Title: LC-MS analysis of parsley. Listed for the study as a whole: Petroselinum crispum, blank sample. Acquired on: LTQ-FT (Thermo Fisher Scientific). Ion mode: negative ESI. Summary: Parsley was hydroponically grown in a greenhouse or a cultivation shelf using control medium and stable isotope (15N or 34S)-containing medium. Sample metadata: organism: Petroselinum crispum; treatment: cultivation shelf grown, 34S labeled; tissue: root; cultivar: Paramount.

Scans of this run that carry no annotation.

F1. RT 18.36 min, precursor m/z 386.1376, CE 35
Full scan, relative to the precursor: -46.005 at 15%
340.2814 | 100%;
339.3802 | 18%;
298.0175 | 5%;
325.1819 | 3%;
364.0462 | 2%

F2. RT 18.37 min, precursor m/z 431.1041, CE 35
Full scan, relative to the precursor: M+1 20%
341.1700 | 100%;
385.1051 | 13%;
413.2262 | 7%;
343.3022 | 7%;
269.0360 | 4%;
333.1516 | 3%;
371.2564 | 3%;
295.0358 | 3%;
368.8175 | 3%;
335.1954 | 3%

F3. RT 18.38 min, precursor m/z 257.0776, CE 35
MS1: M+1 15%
127.9226 | 100%;
173.0774 | 11%;
210.9639 | 5%;
168.9383 | 4%;
167.0706 | 3%;
213.1245 | 3%;
86.9481 | 3%;
239.0554 | 2%

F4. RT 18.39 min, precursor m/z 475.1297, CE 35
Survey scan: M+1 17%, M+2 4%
457.0829 | 100%;
455.2077 | 89%;
345.0298 | 78%;
341.0675 | 64%;
342.3339 | 49%;
430.8020 | 45%;
385.1251 | 39%;
344.3207 | 37%;
294.2055 | 32%;
383.1879 | 31%

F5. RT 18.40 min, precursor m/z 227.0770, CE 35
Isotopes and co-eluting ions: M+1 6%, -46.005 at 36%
181.0212 | 100%

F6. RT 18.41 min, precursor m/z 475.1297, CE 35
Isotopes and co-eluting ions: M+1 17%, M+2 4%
457.9060 | 100%;
396.0105 | 78%;
430.0402 | 70%;
402.2836 | 47%;
455.9972 | 37%;
440.2292 | 32%;
134.0702 | 31%;
432.8312 | 28%;
427.0709 | 26%;
383.0998 | 18%

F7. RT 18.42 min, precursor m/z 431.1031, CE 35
341.2563 | 100%;
342.1672 | 14%;
411.2204 | 10%;
387.2499 | 9%;
327.0278 | 7%;
301.2452 | 7%;
385.2846 | 6%;
413.0952 | 6%;
394.9734 | 5%;
268.9699 | 3%

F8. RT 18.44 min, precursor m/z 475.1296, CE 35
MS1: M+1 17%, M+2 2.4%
132.9274 | 100%;
385.2841 | 86%;
429.1771 | 52%;
371.2969 | 34%;
412.9875 | 30%;
391.3043 | 25%;
430.1079 | 22%;
382.7328 | 20%;
354.0524 | 18%;
312.2234 | 18%

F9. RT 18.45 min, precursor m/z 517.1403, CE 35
450.8888 | 100%;
499.0729 | 91%;
333.1156 | 52%;
427.9908 | 39%;
358.2034 | 39%;
355.0466 | 20%;
175.0501 | 14%

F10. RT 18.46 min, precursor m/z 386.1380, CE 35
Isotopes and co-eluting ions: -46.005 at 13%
340.1953 | 100%;
339.1605 | 12%;
297.9419 | 6%;
342.0793 | 3%;
368.2465 | 3%;
294.0481 | 2%

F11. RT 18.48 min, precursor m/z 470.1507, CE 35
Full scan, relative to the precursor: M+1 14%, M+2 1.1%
341.1724 | 100%

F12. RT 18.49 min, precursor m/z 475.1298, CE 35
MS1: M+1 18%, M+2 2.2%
369.1285 | 100%;
294.8035 | 88%;
429.1499 | 61%;
437.2055 | 59%;
372.9850 | 53%;
346.2311 | 48%;
280.7948 | 41%;
412.7575 | 32%;
132.9435 | 31%;
456.8354 | 31%

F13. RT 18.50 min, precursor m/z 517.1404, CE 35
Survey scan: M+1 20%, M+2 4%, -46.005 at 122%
445.4435 | 100%;
467.1969 | 71%;
428.8347 | 69%;
174.8868 | 68%;
343.4085 | 63%;
499.7881 | 62%;
427.0612 | 62%;
412.7697 | 43%;
473.1575 | 30%

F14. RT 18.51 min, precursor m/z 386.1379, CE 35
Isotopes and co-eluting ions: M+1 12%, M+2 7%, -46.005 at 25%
340.1654 | 100%;
339.1351 | 9%;
297.9800 | 7%

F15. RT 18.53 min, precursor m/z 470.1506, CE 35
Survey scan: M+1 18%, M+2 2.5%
341.2007 | 100%

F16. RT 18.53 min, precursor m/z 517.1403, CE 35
432.6797 | 100%;
430.1671 | 89%;
498.9052 | 83%;
471.3423 | 55%;
422.0751 | 52%;
336.2968 | 51%;
401.3063 | 45%;
500.2300 | 18%

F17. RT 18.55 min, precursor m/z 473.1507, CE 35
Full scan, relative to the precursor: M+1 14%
341.2281 | 100%;
427.1792 | 68%;
388.9007 | 42%;
426.3477 | 35%;
455.3277 | 25%;
386.9379 | 25%;
342.1921 | 24%;
424.9355 | 22%;
316.0755 | 20%;
327.0652 | 14%

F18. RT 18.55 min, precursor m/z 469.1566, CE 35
339.2146 | 100%;
423.2133 | 54%;
384.9939 | 33%;
425.1756 | 19%;
340.1753 | 18%;
383.2582 | 17%;
341.0573 | 16%;
449.1350 | 10%;
206.9424 | 10%;
439.2505 | 4%

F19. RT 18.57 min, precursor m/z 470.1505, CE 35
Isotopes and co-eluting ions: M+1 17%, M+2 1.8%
341.2108 | 100%

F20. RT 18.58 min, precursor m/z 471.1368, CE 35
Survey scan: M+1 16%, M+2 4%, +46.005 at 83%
341.1220 | 100%;
424.9483 | 47%;
387.1050 | 16%;
342.1273 | 14%

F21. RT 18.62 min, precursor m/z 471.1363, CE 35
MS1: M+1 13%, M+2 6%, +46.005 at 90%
341.1445 | 100%;
424.9412 | 42%;
387.1137 | 17%;
342.2581 | 10%

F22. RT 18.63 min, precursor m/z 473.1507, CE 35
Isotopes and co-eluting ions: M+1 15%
427.1583 | 100%;
387.0969 | 33%;
341.2727 | 19%;
342.2182 | 19%;
344.0229 | 18%;
343.1510 | 17%;
455.5018 | 12%;
335.0165 | 12%;
453.4839 | 12%;
368.9253 | 8%

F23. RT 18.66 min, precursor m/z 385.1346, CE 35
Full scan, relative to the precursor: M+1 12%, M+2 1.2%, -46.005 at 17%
339.2400 | 100%

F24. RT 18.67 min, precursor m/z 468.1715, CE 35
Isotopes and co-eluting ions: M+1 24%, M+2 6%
339.2950 | 100%;
352.3389 | 28%;
423.9659 | 24%;
338.0720 | 11%;
207.1286 | 10%;
439.0428 | 9%;
450.9604 | 5%;
319.1259 | 3%;
450.2306 | 3%;
340.1794 | 2%

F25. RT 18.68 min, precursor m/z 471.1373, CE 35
341.1577 | 100%;
424.9507 | 72%;
387.0866 | 26%;
342.1226 | 14%

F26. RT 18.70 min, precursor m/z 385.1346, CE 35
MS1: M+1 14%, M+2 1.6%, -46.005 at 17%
339.1642 | 100%

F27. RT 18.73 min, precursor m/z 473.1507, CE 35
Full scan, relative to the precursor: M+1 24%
427.1516 | 100%;
343.0570 | 43%;
387.1644 | 36%;
388.0623 | 35%;
383.2711 | 33%;
389.1187 | 28%;
310.1896 | 24%;
269.1979 | 18%;
455.2622 | 16%;
310.8125 | 13%

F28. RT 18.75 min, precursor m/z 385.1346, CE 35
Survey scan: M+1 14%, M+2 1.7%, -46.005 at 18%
339.1799 | 100%

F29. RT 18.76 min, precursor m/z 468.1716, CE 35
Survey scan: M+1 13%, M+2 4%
339.1312 | 100%;
287.1190 | 9%;
292.1736 | 9%;
425.3202 | 6%;
165.9464 | 5%;
382.1396 | 5%;
422.1053 | 5%;
367.1295 | 5%;
318.0792 | 4%;
334.3110 | 3%

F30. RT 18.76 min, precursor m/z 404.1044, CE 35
358.1137 | 100%;
319.1144 | 41%;
374.1975 | 41%;
360.0524 | 34%;
241.2508 | 29%;
236.9686 | 27%;
274.8134 | 23%;
386.3642 | 16%;
138.8340 | 15%;
341.0721 | 14%

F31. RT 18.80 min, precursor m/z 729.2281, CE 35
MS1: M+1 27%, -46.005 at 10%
704.3088 | 100%;
522.9575 | 34%;
683.2258 | 28%;
599.0556 | 17%;
711.1582 | 15%;
566.7877 | 7%;
581.3637 | 6%;
650.5759 | 6%;
387.3663 | 4%

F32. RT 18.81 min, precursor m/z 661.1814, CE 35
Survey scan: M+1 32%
629.3505 | 100%;
471.3309 | 51%;
585.2781 | 51%;
567.1966 | 17%;
643.3981 | 16%;
513.2073 | 15%;
453.2307 | 7%;
411.0715 | 7%;
495.3358 | 5%;
619.2325 | 4%

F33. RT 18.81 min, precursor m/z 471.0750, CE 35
341.2219 | 100%;
425.0851 | 54%;
387.0122 | 26%;
342.1945 | 7%

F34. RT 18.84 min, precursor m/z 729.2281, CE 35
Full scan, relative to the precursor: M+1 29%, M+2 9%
369.0403 | 100%;
685.0687 | 59%;
293.2527 | 39%;
387.1057 | 39%

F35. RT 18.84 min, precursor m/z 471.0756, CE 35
341.2313 | 100%;
424.9647 | 39%;
387.0350 | 24%;
342.1886 | 7%

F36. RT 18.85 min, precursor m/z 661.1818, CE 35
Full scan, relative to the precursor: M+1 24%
629.2595 | 100%;
471.3563 | 50%;
513.1889 | 20%;
643.3939 | 18%;
619.3375 | 17%;
585.5401 | 12%;
567.2607 | 9%;
601.1823 | 9%;
453.1625 | 7%;
617.5368 | 6%

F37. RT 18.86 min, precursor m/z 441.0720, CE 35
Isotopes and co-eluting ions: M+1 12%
395.1449 | 100%;
397.2645 | 43%;
396.2945 | 19%;
233.1285 | 7%;
341.1951 | 7%;
334.8265 | 7%;
311.2453 | 5%;
423.1056 | 4%;
365.2502 | 4%;
228.9340 | 4%

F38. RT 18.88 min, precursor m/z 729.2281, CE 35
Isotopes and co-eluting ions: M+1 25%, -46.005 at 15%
389.3671 | 100%;
682.7453 | 79%;
386.9656 | 65%;
600.3759 | 59%;
385.9122 | 48%;
639.2001 | 41%;
638.2359 | 31%;
653.2685 | 26%;
614.4594 | 25%;
709.3100 | 25%

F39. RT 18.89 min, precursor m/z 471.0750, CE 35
341.1671 | 100%;
425.0462 | 60%;
387.0703 | 31%;
342.2141 | 8%

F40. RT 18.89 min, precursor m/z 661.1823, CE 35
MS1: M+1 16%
629.3716 | 100%;
471.2717 | 67%;
585.3273 | 44%;
643.2916 | 32%;
619.0560 | 17%;
601.3661 | 13%;
513.2999 | 13%;
525.2784 | 8%;
495.3661 | 8%;
453.3361 | 6%

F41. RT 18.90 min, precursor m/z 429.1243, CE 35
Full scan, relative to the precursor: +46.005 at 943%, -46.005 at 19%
383.2123 | 100%;
341.1997 | 49%;
339.2473 | 38%;
411.1460 | 11%;
384.9531 | 10%;
330.9592 | 6%;
368.8524 | 5%;
354.8561 | 5%;
198.9430 | 3%;
412.3321 | 3%

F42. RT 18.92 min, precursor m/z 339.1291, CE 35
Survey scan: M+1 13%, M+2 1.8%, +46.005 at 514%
207.1362 | 100%;
161.1021 | 7%;
233.1660 | 3%

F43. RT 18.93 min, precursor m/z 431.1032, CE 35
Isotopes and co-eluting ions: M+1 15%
341.1668 | 100%;
268.9530 | 18%;
385.0941 | 13%;
411.1592 | 8%;
340.3313 | 4%;
394.9812 | 4%;
281.9390 | 3%;
283.0065 | 3%;
371.0214 | 3%;
305.2053 | 2%

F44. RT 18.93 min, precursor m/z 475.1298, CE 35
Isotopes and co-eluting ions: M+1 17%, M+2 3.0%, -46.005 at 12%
430.0659 | 100%;
457.8896 | 84%;
404.3954 | 62%;
383.3763 | 46%;
353.1187 | 36%;
308.2190 | 35%;
433.0172 | 20%;
386.1721 | 11%;
340.0412 | 11%;
309.3131 | 8%

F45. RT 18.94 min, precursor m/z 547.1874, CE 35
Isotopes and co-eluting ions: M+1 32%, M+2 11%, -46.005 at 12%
501.3657 | 100%;
457.0702 | 5%;
529.1804 | 5%;
204.9989 | 4%;
349.0286 | 4%;
455.4989 | 3%;
267.9539 | 3%;
463.3364 | 2%

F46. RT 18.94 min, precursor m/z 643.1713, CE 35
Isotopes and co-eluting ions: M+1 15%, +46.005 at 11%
625.1118 | 100%;
539.3474 | 86%;
479.2300 | 45%;
303.2202 | 14%;
320.9875 | 14%;
579.2079 | 9%;
462.2534 | 8%;
497.3426 | 8%;
583.1146 | 5%;
537.3394 | 3%

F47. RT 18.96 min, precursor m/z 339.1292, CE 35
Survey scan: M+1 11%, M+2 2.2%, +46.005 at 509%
207.0378 | 100%;
160.9796 | 8%;
293.1313 | 3%

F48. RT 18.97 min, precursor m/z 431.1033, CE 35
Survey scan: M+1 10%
341.2867 | 100%;
385.1433 | 14%;
347.1427 | 6%;
342.1469 | 6%;
413.1465 | 6%;
387.2735 | 4%;
325.2223 | 3%;
268.2789 | 3%;
395.4272 | 2%

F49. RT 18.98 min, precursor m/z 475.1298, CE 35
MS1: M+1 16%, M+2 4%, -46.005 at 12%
295.2184 | 100%;
457.9714 | 92%;
401.9332 | 84%;
456.3258 | 78%;
440.2710 | 64%;
430.1496 | 55%;
292.0473 | 45%;
380.1838 | 40%;
431.3181 | 35%;
134.1551 | 25%

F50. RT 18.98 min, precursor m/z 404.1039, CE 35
357.9300 | 100%;
386.3803 | 60%;
254.1890 | 18%;
300.1384 | 18%;
224.1631 | 16%;
368.3364 | 15%;
228.9059 | 15%;
266.2296 | 14%;
302.0663 | 13%;
306.8238 | 11%

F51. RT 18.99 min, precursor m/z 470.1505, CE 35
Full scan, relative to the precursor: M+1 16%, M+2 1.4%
341.2544 | 100%;
424.9047 | 95%;
387.0229 | 34%;
342.3421 | 21%;
385.1956 | 2%

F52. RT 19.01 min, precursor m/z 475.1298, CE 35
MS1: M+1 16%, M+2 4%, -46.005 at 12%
385.2395 | 100%;
457.5275 | 86%;
163.0466 | 31%;
132.9601 | 30%;
455.2179 | 28%;
383.1371 | 26%;
393.0559 | 24%;
442.9586 | 21%;
458.1969 | 20%;
430.3232 | 14%

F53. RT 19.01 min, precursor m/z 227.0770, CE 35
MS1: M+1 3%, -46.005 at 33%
181.0124 | 100%

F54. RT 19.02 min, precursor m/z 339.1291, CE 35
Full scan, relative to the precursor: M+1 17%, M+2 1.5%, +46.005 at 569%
207.0314 | 100%;
161.0296 | 7%;
293.1707 | 2%

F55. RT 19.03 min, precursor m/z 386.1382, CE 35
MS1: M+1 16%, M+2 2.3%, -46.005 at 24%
340.1721 | 100%;
339.1964 | 7%

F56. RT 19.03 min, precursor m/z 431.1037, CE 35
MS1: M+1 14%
341.1251 | 100%;
385.1505 | 16%;
411.1405 | 10%;
269.0170 | 7%;
342.1771 | 5%;
208.9652 | 5%;
345.2634 | 4%;
249.0661 | 4%;
343.3940 | 3%;
413.4095 | 3%

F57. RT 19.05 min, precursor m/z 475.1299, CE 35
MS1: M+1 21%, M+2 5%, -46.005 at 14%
429.1078 | 100%;
430.1715 | 77%;
132.8955 | 57%;
456.6930 | 47%;
299.9806 | 46%;
431.1154 | 45%;
383.0375 | 38%;
371.1845 | 28%;
294.2912 | 24%;
457.9821 | 23%

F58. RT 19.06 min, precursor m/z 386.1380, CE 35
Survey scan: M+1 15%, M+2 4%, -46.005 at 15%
340.1753 | 100%;
339.0565 | 6%;
298.0798 | 2%

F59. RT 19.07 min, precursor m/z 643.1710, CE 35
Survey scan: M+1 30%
625.3410 | 100%;
539.3267 | 43%;
479.2383 | 31%;
303.0344 | 17%;
321.1578 | 11%;
497.2360 | 9%;
437.1700 | 3%;
217.0718 | 2%;
487.1107 | 2%

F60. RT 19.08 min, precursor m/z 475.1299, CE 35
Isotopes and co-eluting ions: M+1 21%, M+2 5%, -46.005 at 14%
457.9540 | 100%;
295.0147 | 32%;
313.0841 | 24%;
316.3049 | 15%;
392.0008 | 6%;
427.1548 | 4%;
319.2396 | 4%;
134.0350 | 4%

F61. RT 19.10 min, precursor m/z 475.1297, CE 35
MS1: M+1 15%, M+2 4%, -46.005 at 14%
429.2754 | 100%;
456.9568 | 88%;
383.2693 | 57%;
341.0311 | 46%;
455.1642 | 40%;
430.9366 | 30%;
343.3712 | 23%;
308.9168 | 22%;
387.4442 | 20%;
329.3500 | 20%

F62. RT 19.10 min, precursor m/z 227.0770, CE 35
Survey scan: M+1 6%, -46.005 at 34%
180.9888 | 100%

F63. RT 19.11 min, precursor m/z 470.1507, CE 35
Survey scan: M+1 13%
341.2325 | 100%;
425.3825 | 3%;
424.0980 | 3%

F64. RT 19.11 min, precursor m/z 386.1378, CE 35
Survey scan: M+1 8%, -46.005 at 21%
340.1922 | 100%;
339.1537 | 12%;
298.0217 | 2%

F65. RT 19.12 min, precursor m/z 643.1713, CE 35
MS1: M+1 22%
625.2099 | 100%;
539.2982 | 38%;
479.2522 | 31%;
321.0706 | 20%;
497.1633 | 19%;
303.1057 | 13%;
437.1850 | 4%;
217.0914 | 2%

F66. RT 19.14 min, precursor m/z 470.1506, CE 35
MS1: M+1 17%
341.2439 | 100%;
424.0116 | 7%;
385.9151 | 4%;
179.1908 | 3%

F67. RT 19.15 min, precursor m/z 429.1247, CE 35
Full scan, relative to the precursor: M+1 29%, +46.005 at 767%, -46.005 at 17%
341.2116 | 100%;
383.2046 | 92%;
339.1524 | 81%;
411.2881 | 17%;
297.0638 | 10%;
174.8499 | 4%;
393.4518 | 4%;
237.1112 | 4%;
323.2395 | 3%;
369.1757 | 3%

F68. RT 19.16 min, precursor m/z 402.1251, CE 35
355.9799 | 100%;
357.9457 | 40%;
294.1483 | 29%;
383.8297 | 22%;
192.1529 | 21%;
372.3040 | 21%;
257.0089 | 15%;
339.9446 | 11%;
373.8706 | 10%;
312.3394 | 10%

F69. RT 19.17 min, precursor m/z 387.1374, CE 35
341.2008 | 100%

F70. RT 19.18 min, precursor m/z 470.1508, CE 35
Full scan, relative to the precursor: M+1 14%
341.2128 | 100%;
386.1521 | 5%;
308.3271 | 3%

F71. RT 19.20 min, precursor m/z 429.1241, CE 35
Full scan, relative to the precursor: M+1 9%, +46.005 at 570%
341.2166 | 100%;
383.1463 | 68%;
339.2016 | 52%;
373.8478 | 5%;
400.8826 | 4%;
249.0862 | 4%;
411.0337 | 3%;
340.2373 | 2%

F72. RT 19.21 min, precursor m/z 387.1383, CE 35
341.1027 | 100%

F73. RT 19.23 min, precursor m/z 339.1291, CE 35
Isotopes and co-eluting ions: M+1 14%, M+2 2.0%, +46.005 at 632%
179.0028 | 100%;
160.9342 | 24%;
142.9716 | 18%;
112.9269 | 15%;
119.0325 | 12%;
208.0372 | 12%;
209.1443 | 12%;
207.0918 | 11%;
130.9186 | 9%;
100.9378 | 7%

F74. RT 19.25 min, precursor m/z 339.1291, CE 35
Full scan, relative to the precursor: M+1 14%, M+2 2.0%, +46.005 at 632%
207.0828 | 100%;
208.1247 | 64%;
161.0417 | 7%;
162.0738 | 7%;
294.1964 | 6%;
100.9504 | 3%;
234.2021 | 2%;
112.9931 | 2%;
295.7444 | 2%

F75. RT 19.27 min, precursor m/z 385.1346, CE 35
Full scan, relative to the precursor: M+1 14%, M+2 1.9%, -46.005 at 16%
339.1730 | 100%

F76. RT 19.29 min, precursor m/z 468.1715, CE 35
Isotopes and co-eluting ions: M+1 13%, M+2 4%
339.2704 | 100%;
394.0479 | 12%;
449.4113 | 8%;
362.7706 | 7%;
450.3228 | 7%;
410.1335 | 7%;
286.1695 | 6%;
384.4147 | 6%;
422.3226 | 5%;
424.4120 | 5%

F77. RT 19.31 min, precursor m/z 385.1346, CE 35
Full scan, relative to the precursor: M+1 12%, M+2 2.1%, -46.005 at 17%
339.1608 | 100%

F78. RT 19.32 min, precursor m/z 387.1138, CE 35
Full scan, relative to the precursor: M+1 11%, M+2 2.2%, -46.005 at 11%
342.2279 | 100%;
341.2948 | 14%

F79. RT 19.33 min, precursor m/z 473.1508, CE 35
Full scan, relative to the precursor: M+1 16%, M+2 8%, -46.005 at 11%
426.9697 | 100%;
387.0768 | 39%;
341.1443 | 18%;
343.2614 | 11%;
425.8412 | 8%;
290.9905 | 8%;
269.0456 | 8%;
389.0419 | 7%;
283.2491 | 7%;
217.0621 | 7%

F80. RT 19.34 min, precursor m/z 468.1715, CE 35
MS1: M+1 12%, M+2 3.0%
339.2978 | 100%;
437.9741 | 16%;
367.0262 | 9%;
450.0399 | 8%;
427.0009 | 8%;
305.8727 | 8%;
345.0514 | 7%;
422.9956 | 4%;
338.2778 | 4%;
423.9901 | 3%

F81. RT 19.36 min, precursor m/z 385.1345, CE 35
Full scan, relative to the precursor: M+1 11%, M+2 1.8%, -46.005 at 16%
339.1701 | 100%

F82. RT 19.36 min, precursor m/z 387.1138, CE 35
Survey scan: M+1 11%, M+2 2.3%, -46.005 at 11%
342.1618 | 100%;
341.1790 | 10%

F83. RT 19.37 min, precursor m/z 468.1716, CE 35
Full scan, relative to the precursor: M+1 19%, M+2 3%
339.0854 | 100%;
317.1257 | 18%;
334.0903 | 17%;
449.7205 | 17%;
462.9247 | 14%;
406.9349 | 10%;
386.3806 | 10%;
377.8949 | 9%;
379.1468 | 7%;
308.1575 | 7%

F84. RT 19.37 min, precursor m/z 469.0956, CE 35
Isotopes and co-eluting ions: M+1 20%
422.7737 | 100%;
339.2709 | 75%;
385.1363 | 71%;
340.0684 | 12%;
394.9117 | 10%;
423.4683 | 8%;
341.3802 | 8%;
379.2365 | 7%;
287.6986 | 7%;
205.1813 | 4%

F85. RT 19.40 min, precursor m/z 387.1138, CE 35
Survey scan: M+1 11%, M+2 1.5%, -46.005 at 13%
341.1044 | 100%

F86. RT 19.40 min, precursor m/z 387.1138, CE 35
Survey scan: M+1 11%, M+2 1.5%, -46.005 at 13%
342.1501 | 100%;
341.1619 | 11%

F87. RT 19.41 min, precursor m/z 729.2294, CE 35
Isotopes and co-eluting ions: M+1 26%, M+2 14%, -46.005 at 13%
503.8319 | 100%;
566.7699 | 78%;
638.8198 | 68%;
595.0384 | 39%;
698.7557 | 34%;
387.1681 | 32%;
602.9622 | 30%;
711.3387 | 23%;
510.6002 | 21%

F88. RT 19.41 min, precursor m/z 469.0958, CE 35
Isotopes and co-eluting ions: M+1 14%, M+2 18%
422.9734 | 100%;
385.1050 | 92%;
339.1967 | 76%;
341.1679 | 20%;
340.1709 | 17%;
162.9008 | 11%;
386.2690 | 9%;
293.2576 | 7%;
393.2569 | 5%;
321.2517 | 4%

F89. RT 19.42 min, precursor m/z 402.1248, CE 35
355.9599 | 100%;
366.0376 | 80%;
268.3015 | 45%;
340.0884 | 33%;
139.0359 | 29%;
317.8523 | 28%;
204.8873 | 28%;
346.1942 | 28%;
283.0344 | 27%;
247.1082 | 27%

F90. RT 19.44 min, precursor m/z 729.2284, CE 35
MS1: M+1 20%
683.0871 | 100%;
387.1802 | 36%;
582.8232 | 14%;
533.0715 | 9%;
423.1318 | 8%;
613.0448 | 8%;
693.3373 | 6%;
712.4408 | 6%

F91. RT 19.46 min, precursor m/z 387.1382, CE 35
341.1994 | 100%;
340.4406 | 10%

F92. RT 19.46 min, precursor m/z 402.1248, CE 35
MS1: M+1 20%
384.3008 | 100%;
340.7154 | 49%;
355.3033 | 37%;
313.8117 | 35%;
356.2220 | 25%;
306.0808 | 14%

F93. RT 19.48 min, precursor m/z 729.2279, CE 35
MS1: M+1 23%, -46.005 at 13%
536.9186 | 100%;
506.7864 | 92%;
637.1609 | 71%;
584.6450 | 65%;
385.0087 | 50%;
549.0734 | 44%;
599.4854 | 35%;
213.1512 | 27%

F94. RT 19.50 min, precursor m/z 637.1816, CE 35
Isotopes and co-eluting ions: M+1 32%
502.9445 | 100%;
553.0511 | 51%;
575.8351 | 30%;
551.0552 | 22%;
501.7911 | 21%;
620.2621 | 19%;
437.9731 | 17%;
466.8000 | 16%;
601.5092 | 14%;
576.8052 | 11%

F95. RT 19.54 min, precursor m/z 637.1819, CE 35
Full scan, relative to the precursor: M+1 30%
591.3522 | 100%;
503.0774 | 34%;
566.1287 | 30%;
505.1979 | 28%;
439.2004 | 26%;
296.9399 | 20%;
519.4370 | 18%

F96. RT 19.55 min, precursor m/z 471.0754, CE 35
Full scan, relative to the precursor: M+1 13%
425.0579 | 100%;
341.2234 | 78%;
387.0550 | 50%;
342.1627 | 7%

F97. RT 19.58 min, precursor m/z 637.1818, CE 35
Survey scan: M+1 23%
466.9438 | 100%;
530.4143 | 89%;
591.1274 | 86%;
574.7100 | 80%;
503.2095 | 73%;
509.4315 | 58%;
205.0602 | 56%;
619.9492 | 37%;
547.0182 | 28%

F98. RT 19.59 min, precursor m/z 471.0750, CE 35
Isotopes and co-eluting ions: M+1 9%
424.9930 | 100%;
341.2516 | 70%;
387.0376 | 30%;
342.1722 | 6%

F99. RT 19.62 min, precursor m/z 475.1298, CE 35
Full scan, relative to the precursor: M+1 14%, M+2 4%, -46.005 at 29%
457.1033 | 100%;
385.3351 | 91%;
429.9758 | 38%;
383.3814 | 37%;
373.0284 | 26%;
431.3559 | 24%;
429.1283 | 20%;
245.3029 | 17%;
343.3554 | 17%;
339.2592 | 14%

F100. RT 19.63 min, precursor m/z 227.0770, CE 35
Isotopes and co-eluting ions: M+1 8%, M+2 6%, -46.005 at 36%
180.9891 | 100%
